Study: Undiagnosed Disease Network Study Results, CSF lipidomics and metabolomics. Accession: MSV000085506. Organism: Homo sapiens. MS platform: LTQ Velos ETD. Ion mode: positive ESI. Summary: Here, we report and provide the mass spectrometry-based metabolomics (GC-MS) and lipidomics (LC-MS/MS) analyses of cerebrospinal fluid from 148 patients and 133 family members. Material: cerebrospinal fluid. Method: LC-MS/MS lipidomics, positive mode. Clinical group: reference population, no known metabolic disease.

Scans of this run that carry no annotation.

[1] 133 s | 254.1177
# Abundant (above 50% of base peak)
58.9827
# Less abundant (10-50%)
236.1419
# Low abundance (below 10%)
182.1618; 193.9879; 195.1674; 208.1522; 209.1876; 211.1326; 218.2258; 226.1966; 237.1809

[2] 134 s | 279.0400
# Abundant (above 50% of base peak)
201.0331; 215.0707; 247.0124; 260.9979
# Less abundant (10-50%)
183.0511; 197.0586; 228.9926; 243.0331
# Low abundance (below 10%)
149.0977; 153.0852; 195.0955; 205.0551; 219.2039; 221.1919; 233.1414; 236.1515; 279.0425

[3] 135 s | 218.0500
# Abundant (above 50% of base peak)
200.1426
# Less abundant (10-50%)
158.1414; 159.0873; 171.2173; 171.9945; 190.1335; 199.0913; 201.1613
# Low abundance (below 10%)
58.0736; 60.0129; 120.9814; 125.1551; 143.1740; 144.0627; 155.1624; 174.1357; 175.1397; 212.9640

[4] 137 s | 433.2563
# Abundant (above 50% of base peak)
416.2639
# Less abundant (10-50%)
415.2563
# Low abundance (below 10%)
114.0647; 321.0482; 369.2235; 373.1789; 375.1933; 377.1465; 387.3987; 389.3395; 390.1789; 397.2790; 398.2376; 401.2651; 405.4269; 414.0692; 417.1667; 425.3689

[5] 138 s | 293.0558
# Abundant (above 50% of base peak)
215.0479; 260.9889; 275.0513
# Less abundant (10-50%)
197.0492; 243.0030
# Low abundance (below 10%)
228.9633

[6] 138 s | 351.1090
# Abundant (above 50% of base peak)
210.0895; 332.3593; 333.3165
# Less abundant (10-50%)
165.1103; 171.1998; 192.1309; 211.1489; 218.2521; 291.0685; 293.1700; 304.2978; 305.3519; 307.3434; 308.2434; 319.2194; 331.3355; 334.3474
# Low abundance (below 10%)
209.2310

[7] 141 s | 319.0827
# Abundant (above 50% of base peak)
301.1741; 302.1210
# Less abundant (10-50%)
157.1502; 221.2118; 241.0636; 258.2758; 259.1191; 260.0508; 261.2352; 272.2982; 273.1878; 275.8957; 283.0734; 287.1516; 291.1726; 299.1176; 300.1737
# Low abundance (below 10%)
133.0958

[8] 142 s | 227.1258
# Abundant (above 50% of base peak)
114.0665
# Less abundant (10-50%)
127.0158; 227.1282
# Low abundance (below 10%)
97.1015; 100.1119; 102.1120; 107.0858; 121.1022; 123.0809; 125.0719; 125.0958; 167.0545; 171.1021; 182.1150; 195.0967; 209.1294; 209.9986; 210.1855

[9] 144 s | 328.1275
# Abundant (above 50% of base peak)
311.2118
# Less abundant (10-50%)
133.0928; 134.1098; 177.1886; 178.1610; 222.2072; 283.2536; 310.2340
# Low abundance (below 10%)
114.0329; 221.1907; 240.2347; 256.1554; 266.2672; 268.1860; 284.2120; 285.3004; 293.1887; 296.2089

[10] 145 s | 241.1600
# Abundant (above 50% of base peak)
181.0105; 241.1619
# Less abundant (10-50%)
198.0320; 223.1167
# Low abundance (below 10%)
61.0626; 89.1072; 134.1764; 135.1414; 150.0184; 153.0860; 177.1301; 179.1279; 183.1314; 195.2184; 197.0970; 205.2473; 209.2145; 224.0661

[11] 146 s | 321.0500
# Abundant (above 50% of base peak)
195.0628
# Less abundant (10-50%)
278.9558; 303.1754
# Low abundance (below 10%)
141.0779; 165.0759; 179.1415; 209.1516; 215.1017; 225.0771; 243.0617; 260.9601; 263.1640; 275.1906; 283.1035; 285.1915; 289.1586; 302.2258; 304.2003

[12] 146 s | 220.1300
# Abundant (above 50% of base peak)
84.0885
# Low abundance (below 10%)
85.9492; 156.1423; 159.0502; 160.0633; 172.0820; 174.1937; 177.1470; 178.2236; 188.1837; 202.0929; 203.1611

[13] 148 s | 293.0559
# Abundant (above 50% of base peak)
97.0050; 197.0579; 215.0686
# Less abundant (10-50%)
101.0598; 119.0705; 149.0365; 158.0305; 167.0472; 243.0190
# Low abundance (below 10%)
117.0102; 128.9533; 137.0809; 147.0211; 161.0325; 165.0314; 183.0422; 213.0087; 229.0034

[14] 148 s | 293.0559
# Abundant (above 50% of base peak)
215.0362; 260.9843; 275.0063
# Less abundant (10-50%)
197.0154; 243.0418
# Low abundance (below 10%)
229.0706; 233.2467

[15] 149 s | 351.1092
# Abundant (above 50% of base peak)
104.9925; 186.9960; 192.0961
# Less abundant (10-50%)
123.0420; 136.0488; 137.0516; 158.0305; 163.1177; 171.1194; 191.0906; 193.0873; 193.0995; 210.1284; 237.0506; 237.1106; 238.0548; 249.1451; 293.1368

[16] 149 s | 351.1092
# Abundant (above 50% of base peak)
268.9927
# Less abundant (10-50%)
210.1030; 237.0310; 238.0145; 291.2281; 333.1866
# Low abundance (below 10%)
136.0825; 163.1025; 171.0424; 211.0683; 218.2121; 251.1839; 263.1751; 293.3058; 305.2515; 319.2445; 331.3723; 332.2804

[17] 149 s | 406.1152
# Abundant (above 50% of base peak)
114.0405; 373.1769
# Less abundant (10-50%)
166.1610; 225.2036; 293.2054; 317.2557; 324.0002; 346.1687; 347.2039; 374.2507; 387.3073; 388.2921; 389.2847
# Low abundance (below 10%)
181.1009; 226.0859; 291.1350; 397.4707; 398.3978

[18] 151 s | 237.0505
# Abundant (above 50% of base peak)
205.0794
# Less abundant (10-50%)
118.9858; 173.0225; 219.0882
# Low abundance (below 10%)
87.0249; 104.1211; 104.9984; 123.1497; 124.9713; 131.1339; 144.9348; 147.1672; 159.0628; 163.1997; 174.0752; 177.1261; 209.2046; 219.9832

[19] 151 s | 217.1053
# Abundant (above 50% of base peak)
173.1545; 199.1563
# Less abundant (10-50%)
101.0872; 155.0900; 172.0834; 174.0116; 189.2121
# Low abundance (below 10%)
97.0936; 119.0851; 127.0936; 133.1616; 135.9098

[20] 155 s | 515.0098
# Abundant (above 50% of base peak)
186.9960
# Less abundant (10-50%)
104.9924; 268.9994

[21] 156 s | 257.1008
# Abundant (above 50% of base peak)
154.9269; 159.1245
# Less abundant (10-50%)
111.0720; 175.0893; 193.1209; 197.1524; 199.1028; 214.1459; 225.1408; 239.1803
# Low abundance (below 10%)
125.0747; 126.0162; 137.9767; 139.0770; 165.1447; 182.0976; 211.1514; 240.0976

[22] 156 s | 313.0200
# Abundant (above 50% of base peak)
181.0981; 231.0317; 253.1156; 295.1439
# Less abundant (10-50%)
123.0429; 149.0898; 183.1133; 195.0954; 197.1633; 207.2622; 226.9348; 237.2225; 238.1364; 255.1366; 269.1427; 281.1842; 294.1694; 296.1937

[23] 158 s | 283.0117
# Abundant (above 50% of base peak)
89.0603; 133.0175; 177.0950; 265.1915
# Less abundant (10-50%)
195.1817; 200.9962; 208.1909; 209.0478; 223.1639; 225.2730; 239.2274; 251.2157; 266.3016
# Low abundance (below 10%)
123.1312; 179.1536; 193.2063; 212.1922; 227.1276

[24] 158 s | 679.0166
# Abundant (above 50% of base peak)
268.9994
# Less abundant (10-50%)
104.9924; 186.9960
# Low abundance (below 10%)
351.0030

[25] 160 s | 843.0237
# Abundant (above 50% of base peak)
679.0753
# Less abundant (10-50%)
515.0413; 761.0830
# Low abundance (below 10%)
597.0843; 677.1791; 678.1963; 760.1019

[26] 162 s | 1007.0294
# Abundant (above 50% of base peak)
843.0254
# Less abundant (10-50%)
842.1432; 925.0518
# Low abundance (below 10%)
678.9436; 761.1264; 924.4198

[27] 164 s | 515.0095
# Abundant (above 50% of base peak)
186.9962
# Less abundant (10-50%)
104.9925; 268.9996

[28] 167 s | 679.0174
# Abundant (above 50% of base peak)
268.9996
# Less abundant (10-50%)
104.9924; 186.9962
# Low abundance (below 10%)
128.9539; 351.0023

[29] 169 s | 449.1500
# Abundant (above 50% of base peak)
393.0878
# Less abundant (10-50%)
337.0250; 449.1469
# Low abundance (below 10%)
260.9934; 367.1862

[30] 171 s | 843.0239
# Abundant (above 50% of base peak)
268.9992
# Less abundant (10-50%)
99.0443; 128.9540; 186.9962; 723.3177; 783.3415
# Low abundance (below 10%)
107.8926; 108.8525; 117.1328; 176.8246; 197.8108; 252.8745; 270.7190; 292.9594; 354.9016; 514.9047; 594.9564; 663.3061

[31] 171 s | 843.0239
# Abundant (above 50% of base peak)
679.0360; 761.1219; 783.4177
# Less abundant (10-50%)
515.0292; 713.5153; 757.9993; 760.4663; 780.6535; 782.7207; 785.1065; 790.6022; 798.9948; 800.1274; 804.3238; 805.1505; 812.3116; 825.4594; 826.5659

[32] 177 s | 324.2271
# Abundant (above 50% of base peak)
249.2124
# Less abundant (10-50%)
306.1684; 307.2266
# Low abundance (below 10%)
177.0422; 221.1717; 224.1713; 238.8299; 250.1745; 254.2406; 263.2799; 264.1782; 278.2048; 280.2781; 281.2801; 289.2770; 291.2060; 292.1943; 296.2389

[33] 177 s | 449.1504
# Abundant (above 50% of base peak)
337.0251; 393.0879
# Less abundant (10-50%)
449.1496
# Low abundance (below 10%)
147.1173; 163.0161; 260.9935

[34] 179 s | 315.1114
# Abundant (above 50% of base peak)
121.0649; 187.1123; 255.1147; 283.1084; 297.1862
# Less abundant (10-50%)
165.0922; 217.1192; 219.0399; 241.0975; 245.1532; 255.1568; 255.1769; 269.1925; 273.1860; 283.0119; 287.2016; 288.8094; 297.1523

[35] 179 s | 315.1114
# Abundant (above 50% of base peak)
297.1822; 315.1132
# Less abundant (10-50%)
187.1690; 209.0730; 217.1797; 255.2021; 269.1160; 279.1134; 283.1530; 287.0916; 298.1684
# Low abundance (below 10%)
133.0873; 165.1447; 227.2090; 233.0906; 245.0545; 271.2307; 273.1354

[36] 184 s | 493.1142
# Abundant (above 50% of base peak)
475.2894
# Less abundant (10-50%)
415.3071; 419.1870; 432.6512; 433.2978; 435.3074; 449.3549; 457.3747; 461.3640; 474.4182; 476.3356

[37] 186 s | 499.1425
# Abundant (above 50% of base peak)
443.0802
# Less abundant (10-50%)
189.0318; 198.9929; 213.0087; 245.0947; 387.0173; 499.1428
# Low abundance (below 10%)
331.0872; 387.1515

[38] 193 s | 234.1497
# Abundant (above 50% of base peak)
176.2162; 216.1465; 217.1496
# Less abundant (10-50%)
133.1269; 147.0332; 151.0862; 160.0189; 175.2224; 187.1982; 199.1399; 202.0110; 215.2005

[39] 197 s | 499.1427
# Abundant (above 50% of base peak)
443.0802
# Less abundant (10-50%)
189.0318; 198.9928; 245.0947; 387.0172
# Low abundance (below 10%)
181.0846; 213.0086; 331.0880; 361.2361; 387.1505; 499.1424

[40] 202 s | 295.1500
# Abundant (above 50% of base peak)
162.0385
# Less abundant (10-50%)
277.1682
# Low abundance (below 10%)
123.1005; 134.1086; 149.1320; 181.1071; 207.1158; 231.1479; 235.1123; 237.0430; 249.1929; 253.2172; 259.2106; 263.2043; 267.2215

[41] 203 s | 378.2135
# Abundant (above 50% of base peak)
99.0443; 113.0588; 123.0804; 146.1121; 206.1555; 214.1663; 279.3244; 293.7308; 360.1126
# Less abundant (10-50%)
138.9000; 248.3086; 295.1483; 360.2511

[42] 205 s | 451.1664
# Abundant (above 50% of base peak)
387.1299; 395.0856; 433.1805
# Low abundance (below 10%)
331.1479; 339.1356; 369.2573; 377.1100; 391.2375; 393.2168; 407.1434; 415.1456; 419.2553; 434.3616; 442.7699

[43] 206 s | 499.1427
# Abundant (above 50% of base peak)
443.0802
# Less abundant (10-50%)
189.0318; 198.9929; 245.0947; 387.0173
# Low abundance (below 10%)
213.0088; 361.2361; 499.1429

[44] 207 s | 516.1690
# Abundant (above 50% of base peak)
401.2154
# Less abundant (10-50%)
387.0111; 443.0798
# Low abundance (below 10%)
120.9186; 133.0862; 140.9239; 184.7800; 189.0321; 291.8452; 300.2391; 408.6602; 457.1596; 503.9265

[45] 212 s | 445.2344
# Abundant (above 50% of base peak)
428.3551
# Less abundant (10-50%)
427.2559; 429.1476
# Low abundance (below 10%)
237.2131; 245.1312; 271.3026; 313.2299; 315.2322; 341.0482; 357.2841; 363.1632; 371.3101; 385.1109; 387.2904; 388.9626; 399.3101; 409.2931; 413.2967

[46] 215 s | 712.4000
# Abundant (above 50% of base peak)
623.3548
# Less abundant (10-50%)
624.3395
# Low abundance (below 10%)
467.4899; 694.5590

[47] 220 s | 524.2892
# Abundant (above 50% of base peak)
444.3262
# Less abundant (10-50%)
506.3067; 507.0222; 515.9377
# Low abundance (below 10%)
405.4749; 436.3421; 439.1517; 452.8100; 461.2787; 463.2558; 464.1927; 465.1290; 466.2531; 476.7445; 488.2779; 492.4429; 518.4458; 520.3209

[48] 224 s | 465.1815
# Abundant (above 50% of base peak)
387.1937; 409.1308; 433.1323
# Less abundant (10-50%)
408.2497
# Low abundance (below 10%)
331.1521; 369.2085; 377.0793; 407.2290; 433.7691; 447.2993

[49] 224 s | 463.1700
# Abundant (above 50% of base peak)
407.1036
# Less abundant (10-50%)
275.0091; 351.0406; 463.1696
# Low abundance (below 10%)
147.1175; 177.0319

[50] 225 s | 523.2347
# Abundant (above 50% of base peak)
465.1031
# Less abundant (10-50%)
463.1000; 505.3169; 506.2599
# Low abundance (below 10%)
335.1906; 337.3325; 409.2752; 425.1175; 435.2439; 443.2809; 461.4258; 477.3061; 479.1986; 487.0766; 491.1721; 504.6862; 514.2862; 517.3000

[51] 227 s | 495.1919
# Abundant (above 50% of base peak)
439.1039
# Less abundant (10-50%)
369.1975
# Low abundance (below 10%)
195.0156; 313.1396; 439.9244

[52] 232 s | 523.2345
# Abundant (above 50% of base peak)
465.1747
# Less abundant (10-50%)
463.1189; 505.3468; 506.1918
# Low abundance (below 10%)
175.0038; 337.2186; 403.2251; 409.2498; 423.0258; 425.3059; 429.3763; 435.4211; 461.2896; 479.1700; 487.3159; 504.4738; 514.8069; 517.1483

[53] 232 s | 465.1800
# Abundant (above 50% of base peak)
387.1866; 409.1038; 433.1306
# Low abundance (below 10%)
331.1566; 377.0635; 407.1618; 408.1809; 447.2033; 465.1747

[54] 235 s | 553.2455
# Abundant (above 50% of base peak)
495.2443
# Low abundance (below 10%)
307.2382; 367.2111; 453.2001; 465.1120; 479.2700; 480.1643; 493.2547; 494.2932; 496.1347; 497.0512; 517.3994; 520.3141; 534.5169; 535.4235; 536.3544; 543.9234; 544.9146

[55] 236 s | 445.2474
# Abundant (above 50% of base peak)
427.3419; 428.3532
# Low abundance (below 10%)
239.1577; 313.1953; 315.2937; 316.3713; 385.1592; 387.0959; 399.2851; 409.3117; 410.3774; 429.1447

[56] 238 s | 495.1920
# Abundant (above 50% of base peak)
439.1066
# Less abundant (10-50%)
369.1581; 495.1885
# Low abundance (below 10%)
195.0101; 313.0886; 439.8409

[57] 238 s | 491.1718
# Abundant (above 50% of base peak)
449.1116
# Less abundant (10-50%)
393.0307; 435.0610
# Low abundance (below 10%)
473.3455; 474.2774

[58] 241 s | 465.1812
# Abundant (above 50% of base peak)
387.1657; 409.1086; 433.1132
# Low abundance (below 10%)
331.0956; 369.1651; 377.0793; 407.1858; 408.2567; 433.8976

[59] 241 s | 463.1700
# Abundant (above 50% of base peak)
407.1033
# Less abundant (10-50%)
275.0089; 351.0404; 463.1680
# Low abundance (below 10%)
147.1174

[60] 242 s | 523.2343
# Abundant (above 50% of base peak)
465.1567; 506.1583
# Less abundant (10-50%)
463.1443; 505.2519
# Low abundance (below 10%)
239.2441; 351.2299; 393.3469; 403.1425; 425.1655; 435.3281; 449.1259; 464.5213; 479.1079; 481.4548; 491.3458; 493.1785; 514.8496; 517.3292
